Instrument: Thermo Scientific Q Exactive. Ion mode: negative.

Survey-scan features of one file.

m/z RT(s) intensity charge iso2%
83.014 174 9.5e4 - -
151.040 175 2.8e5 - -
209.045 175 2.4e5 - -
287.150 175 1.7e5 - -
448.240 175 1.3e5 - -
185.118 175 1.3e5 - -
193.123 175 1.1e5 - -
111.045 175 9.1e4 - -
479.373 175 4.1e5 1 -
682.380 175 1.2e5 - -
835.531 175 1.2e5 - -
86.024 175 1.1e5 - -
221.104 175 1.0e5 - -
241.039 176 5.6e5 - -
147.066 176 5.3e5 - -
883.532 176 3.3e5 1 -
460.216 176 3.1e5 - -
327.181 176 2.6e5 - -
313.238 176 2.4e5 - -
301.060 176 1.2e5 - -
443.265 176 1.2e5 - -
909.548 176 1.1e5 - -
475.264 176 1.1e5 - -
225.113 176 9.7e4 - -
242.038 176 9.6e4 - -
333.207 176 9.5e4 - -
409.272 176 2.2e5 - -
522.182 176 1.5e5 - -
225.007 176 1.5e5 - -
297.170 176 1.4e5 - -
196.842 176 1.2e5 - -
806.496 176 9.4e4 - -
427.031 176 9.1e4 - -
857.517 176 3.9e5 1 27
834.527 176 1.8e5 - -
421.155 176 1.7e5 - -
159.064 176 4.5e5 - -
325.166 176 1.4e5 - -
434.200 176 1.3e5 - -
881.516 176 1.1e5 - -
341.151 176 9.9e4 - -
490.263 177 4.8e5 1 -
188.035 177 3.5e5 - -
101.061 177 3.3e5 - -
462.231 177 3.1e5 1 -
464.247 177 3.0e5 1 -
436.216 177 3.0e5 1 -
206.082 177 2.8e5 - -
277.015 177 2.3e5 - -
135.894 177 2.2e5 - -
467.314 177 2.2e5 - -
166.062 177 2.1e5 - -
766.538 177 2.1e5 1 -
381.241 177 1.5e5 - -
132.900 177 1.1e5 - -
466.263 177 9.3e4 - -
279.012 177 9.3e4 - -
192.066 177 5.0e5 1 -
353.013 177 4.5e5 - -
438.231 177 3.5e5 1 -
762.507 177 3.4e5 1 -
449.173 177 2.6e5 1 33
355.010 177 2.0e5 - -
194.057 177 1.9e5 - -
738.507 177 1.8e5 1 -
764.522 177 1.4e5 - -
462.195 177 1.4e5 - -
267.113 177 1.2e5 - -
155.107 177 1.2e5 - -
407.256 177 1.2e5 - -
130.066 177 1.2e5 - -
301.023 177 1.2e5 - -
435.295 177 1.1e5 - -
376.995 177 1.1e5 - -
339.211 177 9.1e4 - -
299.026 177 7.3e5 - -
303.137 177 1.8e5 - -
300.025 177 1.3e5 - -
72.017 177 1.0e5 - -
387.193 177 9.6e4 - -
311.150 177 9.5e4 - -
337.215 178 2.4e5 - -
504.242 178 1.5e5 - -
467.337 178 1.3e5 - -
200.050 178 1.1e5 - -
427.188 178 9.9e4 - -
401.040 178 9.8e4 - -
160.043 178 4.2e5 - -
301.121 178 1.9e5 - -
427.169 178 1.5e5 - -
413.219 178 1.4e5 - -
99.045 178 1.4e5 - -
345.165 178 9.9e4 - -
411.204 178 4.1e5 - -
354.134 178 2.5e5 - -
384.185 178 1.9e5 - -
451.213 178 9.5e4 - -
367.212 179 2.3e5 - -
329.233 179 1.2e5 - -
408.184 179 3.7e5 1 -
271.625 179 3.0e5 - -
342.134 179 2.8e5 - -
332.150 179 2.5e5 2 -
403.189 179 1.4e5 - -
318.134 179 1.2e5 - -
353.233 179 1.1e5 - -
339.166 179 9.1e4 - -
643.288 179 6.3e5 1 -
412.216 179 5.2e5 - -
174.056 179 4.7e5 - -
285.207 179 4.3e5 - -
525.664 179 3.7e5 2 -
628.362 179 3.6e5 1 -
645.304 179 3.1e5 - -
344.149 179 2.1e5 - -
949.527 179 1.9e5 - -
934.535 179 1.5e5 - -
917.538 179 1.5e5 - -
931.516 179 1.4e5 - -
299.186 179 1.4e5 - -
636.331 179 1.3e5 - -
888.567 179 1.3e5 - -
271.191 179 1.2e5 - -
709.385 179 1.1e5 - -
967.537 179 1.1e5 - -
725.386 179 1.1e5 - -
214.181 179 1.1e5 - -
474.146 179 1.1e5 - -
419.694 179 1.1e5 - -
653.323 179 1.1e5 - -
729.381 179 1.0e5 - -
440.162 179 1.0e5 - -
340.174 180 5.9e5 2 -
399.679 180 5.8e5 2 -
530.279 180 5.3e5 - -
571.288 180 4.8e5 1 -
663.290 180 4.3e5 1 -
697.355 180 4.0e5 1 -
634.317 180 3.6e5 - -
257.176 180 3.3e5 - -
681.354 180 3.1e5 - -
751.432 180 2.9e5 1 -
524.656 180 2.8e5 2 -
597.304 180 2.8e5 1 -
528.309 180 2.6e5 - -
326.158 180 2.4e5 - -
85.029 180 2.2e5 - -
680.413 180 2.2e5 - -
935.546 180 2.2e5 1 -
605.327 180 2.0e5 - -
800.365 180 1.9e5 - -
362.169 180 1.9e5 - -
343.142 180 1.8e5 - -
409.236 180 1.8e5 - -
525.215 180 1.5e5 - -
724.405 180 1.5e5 - -
513.664 180 1.4e5 2 -
419.667 180 1.4e5 - -
569.365 180 1.4e5 - -
243.160 180 1.3e5 - -
157.087 180 1.3e5 - -
606.377 180 1.3e5 - -
538.671 180 1.2e5 - -
585.304 180 1.1e5 - -
354.636 180 1.1e5 - -
317.126 180 1.1e5 - -
952.546 180 1.1e5 - -
202.054 180 1.1e5 - -
665.306 180 1.1e5 - -
596.392 180 1.0e5 - -
278.153 180 1.0e5 - -
329.197 180 9.7e4 - -
499.266 180 9.3e4 - -
737.384 180 9.3e4 - -
695.370 180 2.6e5 - -
537.664 180 2.2e5 2 -
540.330 180 1.6e5 - -
489.237 180 1.6e5 - -
437.267 180 1.6e5 - -
354.190 180 1.5e5 - -
333.165 180 1.5e5 - -
428.211 180 1.4e5 - -
636.387 180 1.4e5 - -
779.464 180 1.3e5 - -
457.235 180 1.1e5 - -
245.093 180 9.6e4 - -
478.294 180 6.4e5 1 -
454.111 180 2.3e5 - -
496.267 180 2.3e5 - -
606.284 180 1.9e5 1 -
501.664 180 1.8e5 - -
285.126 180 1.7e5 - -
504.309 180 1.6e5 - -
426.196 180 1.5e5 - -
369.228 180 1.4e5 - -
713.351 180 1.4e5 - -
588.331 180 1.2e5 - -
228.160 180 1.0e5 - -
295.155 180 1.0e5 - -
584.383 181 7.0e5 1 -
